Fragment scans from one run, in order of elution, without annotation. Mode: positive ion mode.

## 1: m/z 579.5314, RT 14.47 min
idx|Mass|intensity
1|301.136|0.466
2|301.146|0.401
3|579.532|0.834
4|579.539|1.000

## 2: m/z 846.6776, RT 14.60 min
idx|Mass|intensity
1|846.499|0.108
2|846.647|0.387
3|846.656|0.774
4|846.664|1.000
5|846.672|0.661
6|846.684|0.726
7|846.713|0.441
8|846.730|0.167
9|847.153|0.328
10|847.174|0.220

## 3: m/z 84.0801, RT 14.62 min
idx|Mass|intensity
1|84.040|0.042
2|84.058|0.087
3|84.081|0.784
4|84.085|1.000

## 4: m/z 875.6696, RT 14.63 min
idx|Mass|intensity
1|817.678|0.610
2|817.702|0.969
3|817.714|0.671
4|875.658|0.424
5|875.666|0.708
6|875.679|1.000

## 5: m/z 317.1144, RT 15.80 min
idx|Mass|intensity
1|256.966|0.098
2|282.254|0.098
3|300.293|0.152
4|317.115|1.000

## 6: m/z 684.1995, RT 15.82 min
idx|Mass|intensity
1|341.021|0.075
2|429.086|0.116
3|684.191|0.734
4|684.202|1.000

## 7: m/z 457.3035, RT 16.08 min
idx|Mass|intensity
1|59.060|0.070
2|59.065|0.140
3|117.113|0.140
4|173.028|0.140
5|457.298|1.000

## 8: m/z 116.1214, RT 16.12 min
idx|Mass|intensity
1|72.081|0.043
2|74.098|1.000

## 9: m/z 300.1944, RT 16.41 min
idx|Mass|intensity
1|133.083|0.208
2|240.083|0.127
3|283.168|0.457
4|283.173|1.000
5|283.177|0.543
6|283.287|0.041
7|284.041|0.041
8|298.088|0.041
9|300.192|0.375

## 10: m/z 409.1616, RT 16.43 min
idx|Mass|intensity
1|59.064|0.068
2|244.947|0.068
3|351.172|0.068
4|392.285|0.068
5|409.163|1.000

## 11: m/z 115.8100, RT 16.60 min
idx|Mass|intensity
1|72.082|0.057
2|74.099|1.000

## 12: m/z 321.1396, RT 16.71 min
idx|Mass|intensity
1|80.951|0.054
2|262.987|0.109
3|321.135|1.000

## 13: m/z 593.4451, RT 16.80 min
idx|Mass|intensity
1|59.064|0.187
2|584.925|0.140
3|593.437|0.617
4|593.444|1.000

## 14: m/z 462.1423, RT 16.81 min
idx|Mass|intensity
1|341.021|0.235
2|429.080|0.271
3|429.089|0.271
4|445.098|0.377
5|445.104|1.000
6|445.119|0.894
7|445.125|0.934
8|445.134|0.348
9|462.139|0.686
10|462.145|0.891

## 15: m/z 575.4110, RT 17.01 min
idx|Mass|intensity
1|575.383|0.474
2|575.393|0.474
3|575.406|0.845
4|575.417|0.732
5|575.430|0.474
6|575.454|0.732
7|575.461|0.629
8|575.468|1.000
9|575.474|0.680
10|575.488|0.629

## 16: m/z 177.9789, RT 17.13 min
idx|Mass|intensity
1|59.053|0.488
2|60.055|0.488
3|91.056|0.488
4|119.048|0.488
5|120.978|0.488
6|135.983|0.488
7|150.024|0.488
8|163.002|0.756
9|177.975|1.000
10|177.983|1.000

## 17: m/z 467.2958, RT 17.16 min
idx|Mass|intensity
1|467.183|0.344
2|467.196|0.433
3|467.211|0.745
4|467.217|0.522
5|467.229|0.411
6|467.284|0.500
7|467.293|1.000
8|467.306|0.678
9|467.312|0.389
10|467.321|0.222

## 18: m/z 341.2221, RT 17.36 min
idx|Mass|intensity
1|59.066|0.445
2|179.023|0.217
3|228.095|0.217
4|239.081|0.217
5|341.219|1.000

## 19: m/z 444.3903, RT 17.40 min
idx|Mass|intensity
1|59.060|0.246
2|59.066|0.246
3|59.072|0.246
4|185.116|0.426
5|315.254|0.246
6|427.364|0.328
7|427.376|0.918
8|427.382|0.590
9|444.387|1.000
10|444.396|0.836

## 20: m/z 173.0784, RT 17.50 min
idx|Mass|intensity
1|114.975|0.196
2|114.979|0.353
3|114.983|0.598
4|131.081|0.147
5|132.005|0.196
6|156.010|0.196
7|173.075|0.402
8|173.078|0.853
9|173.082|1.000

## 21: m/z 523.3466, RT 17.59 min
idx|Mass|intensity
1|465.276|0.179
2|465.285|0.688
3|465.291|1.000
4|465.300|0.634
5|523.346|0.544
6|523.352|0.366

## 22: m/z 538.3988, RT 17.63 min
idx|Mass|intensity
1|505.097|0.168
2|521.118|0.223
3|521.147|0.223
4|538.392|1.000
5|538.405|0.609

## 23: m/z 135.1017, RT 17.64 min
idx|Mass|intensity
1|55.062|0.049
2|57.043|0.049
3|59.050|0.049
4|62.003|0.049
5|73.064|0.299
6|73.067|0.451
7|89.058|0.098
8|89.062|0.250
9|117.090|0.098
10|135.101|1.000

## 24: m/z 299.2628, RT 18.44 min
idx|Mass|intensity
1|57.071|0.322
2|240.135|0.645
3|281.044|0.645
4|282.149|0.322
5|282.170|0.322
6|282.194|0.322
7|282.223|0.322
8|283.040|0.322
9|299.261|1.000

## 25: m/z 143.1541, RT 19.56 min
idx|Mass|intensity
1|59.064|0.152
2|82.999|0.201
3|84.081|0.299
4|101.010|0.250
5|101.104|0.201
6|101.108|0.201
7|102.095|0.250
8|143.154|1.000

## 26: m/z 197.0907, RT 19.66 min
idx|Mass|intensity
1|113.037|0.804
2|138.090|0.392
3|155.076|0.392
4|155.081|0.804
5|155.084|1.000

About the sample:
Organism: Homo sapiens
Preparation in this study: Plasma lipid extraction; UPLC (ACQUITY H-Class) coupled to TripleTOF 5600 mass spectrometer.
Material: plasma
Data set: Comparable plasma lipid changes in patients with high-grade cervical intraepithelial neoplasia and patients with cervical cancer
